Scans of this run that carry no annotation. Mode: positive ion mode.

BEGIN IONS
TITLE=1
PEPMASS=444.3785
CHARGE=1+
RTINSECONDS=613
185.1437 100
426.2685 42
270.2664 34
271.2729 25
325.3920 24
386.0110 20
311.3210 15
427.2739 13
386.8887 12
358.8804 9
272.1919 8
342.4169 8
388.4541 8
359.9692 7
399.8658 7
385.0142 7
340.9456 6
384.2622 6
363.0048 6
409.2794 6
293.1071 5
157.1449 5
END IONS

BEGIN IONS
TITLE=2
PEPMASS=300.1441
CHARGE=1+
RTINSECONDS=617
282.2487 100
283.2109 43
240.1127 28
254.0809 15
264.2079 11
81.0827 9
165.1322 8
242.1216 7
256.2090 6
246.2589 6
206.0686 5
218.0195 5
285.0388 5
244.1723 5
281.2986 5
216.1866 5
131.0222 4
189.2200 3
263.1846 3
226.2624 3
115.1156 3
99.1373 3
END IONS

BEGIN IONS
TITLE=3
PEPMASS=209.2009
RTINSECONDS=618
148.9988 100
191.0161 98
166.9686 54
139.0613 17
153.1748 3
END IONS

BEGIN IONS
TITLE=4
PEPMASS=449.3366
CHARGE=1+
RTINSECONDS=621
128.9530 100
431.3148 51
432.1532 39
431.3786 33
164.9196 31
282.1543 31
259.2811 30
116.0646 26
401.1971 24
101.9784 23
147.9306 22
END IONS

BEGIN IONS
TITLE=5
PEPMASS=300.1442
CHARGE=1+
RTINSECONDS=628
282.2512 100
283.0231 20
271.3317 5
257.9776 3
240.0465 2
200.2046 2
264.2776 2
242.0168 2
281.1209 2
257.0779 2
END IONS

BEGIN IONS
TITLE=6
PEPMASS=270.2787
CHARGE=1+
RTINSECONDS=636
252.2032 100
198.2348 24
213.1931 23
211.0334 20
234.2041 15
210.0093 15
228.0683 14
242.1367 13
235.1059 11
229.0563 11
242.9405 10
144.9139 10
214.2597 8
190.1630 7
99.0948 7
126.1170 7
166.0292 6
151.1816 6
138.9897 6
239.0390 6
161.2016 6
227.1666 6
END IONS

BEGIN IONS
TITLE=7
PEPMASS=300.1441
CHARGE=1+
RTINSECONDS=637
268.3173 100
282.1902 22
283.3083 6
240.0712 2
END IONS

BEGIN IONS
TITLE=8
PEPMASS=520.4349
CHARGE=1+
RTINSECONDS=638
502.4484 100
244.1918 57
326.2462 47
503.2951 27
464.3150 27
226.2146 20
264.2444 9
277.1707 7
501.8405 5
321.2059 4
280.3024 3
221.0760 3
446.3208 3
477.0175 2
435.0159 2
END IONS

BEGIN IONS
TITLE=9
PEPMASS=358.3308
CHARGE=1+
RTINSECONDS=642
298.2972 100
272.2645 28
87.0750 14
340.2529 11
299.2441 8
341.2540 7
284.3504 6
316.2160 3
273.3039 2
285.2166 2
312.2441 2
END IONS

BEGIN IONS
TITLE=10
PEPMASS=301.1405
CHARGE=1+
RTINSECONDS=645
268.2975 100
269.3097 39
283.2773 24
240.0950 20
245.1280 20
282.1915 11
242.8104 10
273.2592 10
241.1046 9
228.2156 5
259.0981 5
177.2235 4
172.9836 4
175.1192 3
189.1419 3
137.1243 3
END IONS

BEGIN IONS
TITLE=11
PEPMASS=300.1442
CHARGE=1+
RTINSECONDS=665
283.1999 100
240.2010 54
90.0458 52
268.2237 19
241.1418 19
229.1945 19
244.0709 15
214.9768 15
253.1486 14
264.0269 13
242.2908 13
277.1258 12
170.1189 11
197.0985 11
184.1001 11
212.0110 10
157.0319 10
211.1502 10
168.1773 9
218.8453 9
258.2750 7
243.1838 7
END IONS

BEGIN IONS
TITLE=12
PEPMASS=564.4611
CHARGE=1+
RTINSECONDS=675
270.2392 100
546.4771 43
321.1746 22
547.4697 17
288.2407 13
479.2176 6
545.5123 6
506.3450 5
505.2861 3
277.1286 2
527.4972 2
END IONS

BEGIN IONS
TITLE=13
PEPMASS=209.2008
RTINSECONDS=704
191.0216 100
149.0023 95
167.0042 54
139.1789 13
190.1946 3
153.1829 3
152.1369 2
END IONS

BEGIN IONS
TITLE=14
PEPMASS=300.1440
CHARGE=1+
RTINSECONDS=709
282.2818 100
283.2788 64
272.2731 41
280.9447 40
240.1062 38
241.9896 35
268.2588 24
199.1982 22
254.2233 21
218.9528 20
256.2691 15
257.2411 15
226.2569 9
171.0336 9
253.3199 7
220.1798 7
124.0355 6
225.2222 6
243.2854 6
264.2439 6
223.0165 6
206.1616 6
END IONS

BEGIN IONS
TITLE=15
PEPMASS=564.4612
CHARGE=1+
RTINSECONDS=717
546.4847 100
321.2399 57
382.2778 10
265.2408 5
547.4584 4
288.3481 3
END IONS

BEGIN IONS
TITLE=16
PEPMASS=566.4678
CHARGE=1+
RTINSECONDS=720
566.4690 100
271.2828 62
270.2797 61
322.2101 20
321.2068 16
547.4569 15
564.4614 8
272.2862 7
548.4595 4
323.2128 3
221.1178 2
END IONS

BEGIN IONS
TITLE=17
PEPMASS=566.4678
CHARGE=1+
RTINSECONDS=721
547.5393 100
322.3573 32
321.3733 25
548.5187 11
END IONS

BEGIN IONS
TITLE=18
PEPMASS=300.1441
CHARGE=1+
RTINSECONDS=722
283.2763 100
282.3052 88
281.2488 50
268.2865 42
211.0876 35
242.0898 25
239.9883 25
264.0919 24
258.2466 23
151.1357 19
168.0488 16
256.9952 14
256.0630 13
271.2382 9
196.1987 9
162.9317 9
227.1173 9
245.0956 8
143.9976 6
141.0159 6
171.1592 6
133.0143 5
END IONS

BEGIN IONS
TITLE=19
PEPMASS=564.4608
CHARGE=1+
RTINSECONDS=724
270.3301 100
546.4857 38
321.2317 19
END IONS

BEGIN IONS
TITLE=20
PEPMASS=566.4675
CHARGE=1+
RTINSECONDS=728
271.3223 100
547.4975 70
322.2494 23
321.2437 17
548.4679 13
272.3372 8
END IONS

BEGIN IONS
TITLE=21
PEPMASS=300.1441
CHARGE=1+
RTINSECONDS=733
283.2115 100
282.1434 89
272.3280 87
240.0641 73
258.9996 44
199.1318 25
168.0965 24
255.1036 23
242.1460 21
211.1954 21
243.2892 20
289.2748 19
246.3022 15
205.2573 12
109.1027 12
201.1827 10
180.1470 9
212.1021 8
129.0963 8
218.8801 8
215.0186 7
134.0621 7
END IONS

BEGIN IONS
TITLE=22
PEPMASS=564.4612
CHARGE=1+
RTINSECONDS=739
564.4656 100
270.2643 44
546.4525 22
321.2144 15
382.2355 5
270.9869 2
547.3785 2
265.0892 1
END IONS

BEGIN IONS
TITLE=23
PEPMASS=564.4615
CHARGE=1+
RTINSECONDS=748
546.4713 100
321.2784 76
271.3028 17
547.4047 16
382.2684 12
322.3157 6
508.4410 2
END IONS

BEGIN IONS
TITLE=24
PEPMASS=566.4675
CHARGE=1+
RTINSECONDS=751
566.4691 100
271.2829 56
270.2798 54
322.2102 22
321.2068 18
547.4571 15
564.4600 5
272.2863 5
383.2631 4
548.4603 4
323.2126 3
382.2596 3
221.1178 2
END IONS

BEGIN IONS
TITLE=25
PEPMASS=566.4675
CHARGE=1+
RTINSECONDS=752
547.4774 100
322.2554 41
321.2835 32
548.4362 14
272.3229 8
383.2929 7
382.2891 4
END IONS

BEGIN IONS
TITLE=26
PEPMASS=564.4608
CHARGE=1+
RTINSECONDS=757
270.2527 100
546.4604 45
321.2114 29
382.3367 4
270.8765 4
547.4926 2
265.1270 2
END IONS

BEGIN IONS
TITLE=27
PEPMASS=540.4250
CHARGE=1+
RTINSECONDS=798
270.2325 100
540.4188 32
297.1939 10
523.3430 6
522.3354 5
END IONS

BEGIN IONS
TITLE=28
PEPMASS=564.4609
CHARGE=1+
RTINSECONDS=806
508.3532 100
270.2598 31
546.4468 7
509.0446 3
END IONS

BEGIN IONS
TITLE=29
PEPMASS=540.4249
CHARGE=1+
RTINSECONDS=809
270.2505 100
297.1176 10
END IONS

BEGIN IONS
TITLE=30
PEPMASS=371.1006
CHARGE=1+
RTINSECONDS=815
355.0697 100
266.9988 99
285.0094 96
281.0510 14
149.0447 7
299.0615 5
339.0383 5
268.9779 4
END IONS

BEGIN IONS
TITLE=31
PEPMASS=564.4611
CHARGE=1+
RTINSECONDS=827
270.2962 100
508.3894 23
546.4596 16
265.2057 8
221.1423 3
321.1764 2
END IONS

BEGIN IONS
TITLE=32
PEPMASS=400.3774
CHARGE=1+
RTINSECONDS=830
298.2684 100
400.3732 74
129.0771 44
298.9128 3
END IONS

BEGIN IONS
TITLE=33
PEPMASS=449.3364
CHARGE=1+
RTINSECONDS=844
431.2980 100
270.3404 82
449.3404 75
291.2278 48
389.1699 36
413.3693 30
432.3643 29
290.2607 24
391.1774 24
363.9588 23
364.8674 19
390.2276 18
289.1471 14
142.1018 14
392.9809 12
268.1814 12
239.2664 12
403.3637 11
366.9179 11
193.1983 10
183.1735 10
433.1947 9
END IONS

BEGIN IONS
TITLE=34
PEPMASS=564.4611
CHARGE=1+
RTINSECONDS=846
508.4299 100
270.2823 97
546.4825 22
507.6176 15
265.1605 7
536.4930 5
237.1609 3
270.9312 2
288.3024 2
END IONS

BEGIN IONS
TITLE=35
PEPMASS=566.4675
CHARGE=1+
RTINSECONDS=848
566.4689 100
271.2827 82
270.2795 78
509.4029 58
508.3972 20
510.4063 12
265.1441 11
547.4563 10
266.1474 9
451.3252 8
272.2860 7
537.4724 5
221.1176 5
237.1491 3
222.1210 3
477.3770 3
165.0549 2
289.2936 2
450.3221 2
548.4597 2
288.2897 2
238.1523 2
END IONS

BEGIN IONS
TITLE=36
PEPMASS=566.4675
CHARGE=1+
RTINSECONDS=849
509.3983 100
271.2657 65
270.3041 57
547.4168 24
510.3253 23
508.4463 22
272.2756 6
548.4131 6
265.1873 5
537.4350 4
266.1307 4
507.5034 2
END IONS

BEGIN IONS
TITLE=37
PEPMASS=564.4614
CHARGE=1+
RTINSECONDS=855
270.2535 100
508.4048 88
546.4266 27
507.4518 13
265.1141 10
536.4427 5
547.3184 4
270.9545 4
237.2272 3
END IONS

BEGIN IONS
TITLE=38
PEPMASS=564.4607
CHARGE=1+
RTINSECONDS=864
270.2486 100
508.3909 33
546.4353 20
265.1522 12
507.4283 3
221.1010 2
321.1588 2
END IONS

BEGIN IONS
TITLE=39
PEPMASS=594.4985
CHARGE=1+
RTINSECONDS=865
594.4995 100
299.3138 63
298.3105 54
322.2096 18
575.4865 17
321.2061 16
300.3168 6
576.4907 3
104.1068 3
323.2122 2
END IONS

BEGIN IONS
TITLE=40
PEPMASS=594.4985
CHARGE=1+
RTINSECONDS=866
299.3121 100
298.3231 77
575.4582 55
576.4200 25
322.1855 18
321.1857 14
300.2930 11
END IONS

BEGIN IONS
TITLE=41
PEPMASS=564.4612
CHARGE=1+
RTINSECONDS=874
270.2661 100
508.4201 33
546.4823 21
265.0822 11
547.3447 8
507.6544 3
221.1330 3
END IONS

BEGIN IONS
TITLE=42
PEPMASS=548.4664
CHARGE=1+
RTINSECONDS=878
270.2814 100
219.1714 17
492.4134 9
305.2034 8
530.4468 4
270.9388 3
END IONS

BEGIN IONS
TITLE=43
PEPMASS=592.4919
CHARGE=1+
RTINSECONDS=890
298.3053 100
574.4643 40
321.1719 24
382.2327 4
575.3955 4
299.2762 3
265.1038 2
END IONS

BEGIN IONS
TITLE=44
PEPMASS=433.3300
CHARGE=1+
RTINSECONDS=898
289.0916 100
275.0622 99
127.0710 62
141.1052 61
149.0180 41
85.0903 31
307.1554 24
293.1116 19
99.1295 19
320.8645 8
322.9467 7
415.3596 7
416.2652 6
348.0319 2
END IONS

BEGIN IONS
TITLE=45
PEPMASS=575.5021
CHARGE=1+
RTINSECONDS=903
575.4955 100
319.2477 63
263.2076 59
239.2157 34
501.4111 19
245.2054 12
163.1151 10
175.1366 9
161.1080 8
149.0921 7
137.0784 7
135.0818 7
123.0716 7
189.1187 7
177.1453 7
519.4119 6
313.2580 6
301.2754 6
133.0869 5
221.1726 5
121.0492 5
147.0613 5
END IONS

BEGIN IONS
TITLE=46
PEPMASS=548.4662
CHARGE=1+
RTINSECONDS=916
548.4671 100
270.2790 27
219.1743 11
305.2109 3
492.4056 1
END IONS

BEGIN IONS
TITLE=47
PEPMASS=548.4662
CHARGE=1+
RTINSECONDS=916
270.2509 100
219.1448 25
305.0946 13
492.3705 9
530.4543 3
END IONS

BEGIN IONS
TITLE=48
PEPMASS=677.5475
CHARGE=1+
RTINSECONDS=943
184.0732 100
185.0767 28
186.0774 12
124.9996 3
END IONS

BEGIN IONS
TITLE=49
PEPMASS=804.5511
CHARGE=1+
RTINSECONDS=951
184.0416 100
745.5246 27
744.5308 27
621.5204 5
620.5038 4
743.6195 3
END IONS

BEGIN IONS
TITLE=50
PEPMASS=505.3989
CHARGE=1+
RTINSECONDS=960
487.3761 100
496.8455 70
497.4703 52
445.2836 16
488.4425 14
447.3726 10
446.7564 9
470.2930 8
494.0934 8
429.4282 7
446.0695 7
136.9948 7
277.1389 7
373.1710 7
475.6674 6
441.3596 5
403.1406 5
423.0178 5
380.2800 5
393.2425 5
386.3296 5
332.2917 5
END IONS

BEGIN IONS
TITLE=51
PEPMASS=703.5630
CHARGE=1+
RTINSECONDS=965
184.1321 100
184.9906 21
684.5551 13
685.5480 4
185.9794 3
END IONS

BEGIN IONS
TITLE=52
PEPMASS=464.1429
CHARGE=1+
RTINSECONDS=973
343.0150 100
361.0258 39
431.0864 27
342.0188 17
149.0450 16
341.0163 15
359.0276 7
360.0279 6
326.9862 6
147.0661 5
149.0619 4
207.0282 4
151.0406 4
399.0254 3
407.9904 3
249.7602 3
184.0110 3
245.7802 2
158.8926 2
END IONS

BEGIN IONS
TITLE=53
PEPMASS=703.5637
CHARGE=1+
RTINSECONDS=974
184.0434 100
185.0211 21
684.5963 13
685.6041 4
186.0194 3
END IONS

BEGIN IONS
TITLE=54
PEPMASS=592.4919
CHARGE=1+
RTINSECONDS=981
298.3021 100
536.4070 23
574.4415 14
265.1115 8
299.0987 3
221.0889 3
END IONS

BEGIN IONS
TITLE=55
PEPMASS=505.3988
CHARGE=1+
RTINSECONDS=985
496.7868 100
487.4224 31
497.6019 16
460.3950 16
445.2870 15
488.5201 10
447.2145 10
429.1703 6
473.6604 6
446.3385 5
463.4533 4
258.1255 4
393.1431 4
420.9615 4
481.8386 4
469.5756 4
438.4223 4
391.3978 3
475.9269 3
394.2127 3
151.1054 3
385.2533 3
END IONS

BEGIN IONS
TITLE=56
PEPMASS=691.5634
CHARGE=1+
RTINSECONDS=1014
184.0732 100
185.0766 28
186.0774 11
124.9996 4
END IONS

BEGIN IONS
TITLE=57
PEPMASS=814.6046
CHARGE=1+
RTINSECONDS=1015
184.0731 100
631.4686 70
146.9816 25
609.4861 12
814.5974 9
755.4645 8
513.2386 4
125.0000 2
END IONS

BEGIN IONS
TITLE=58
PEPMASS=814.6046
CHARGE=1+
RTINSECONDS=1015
755.4141 100
631.4515 17
756.4791 12
184.0460 5
796.5868 3
END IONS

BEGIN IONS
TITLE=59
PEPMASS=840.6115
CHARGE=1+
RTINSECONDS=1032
782.5810 100
781.4342 98
802.5459 80
184.0832 30
803.6085 20
657.4948 16
655.6589 9
627.5393 9
524.4449 8
769.5831 5
822.7393 4
771.7651 3
654.8395 3
823.6693 3
546.5016 3
554.3242 3
603.8752 3
793.7971 2
702.5453 2
END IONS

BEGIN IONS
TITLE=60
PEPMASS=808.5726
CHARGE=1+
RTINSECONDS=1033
184.0239 100
185.1073 23
186.0237 13
524.3939 2
END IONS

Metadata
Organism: Homo sapiens
Sample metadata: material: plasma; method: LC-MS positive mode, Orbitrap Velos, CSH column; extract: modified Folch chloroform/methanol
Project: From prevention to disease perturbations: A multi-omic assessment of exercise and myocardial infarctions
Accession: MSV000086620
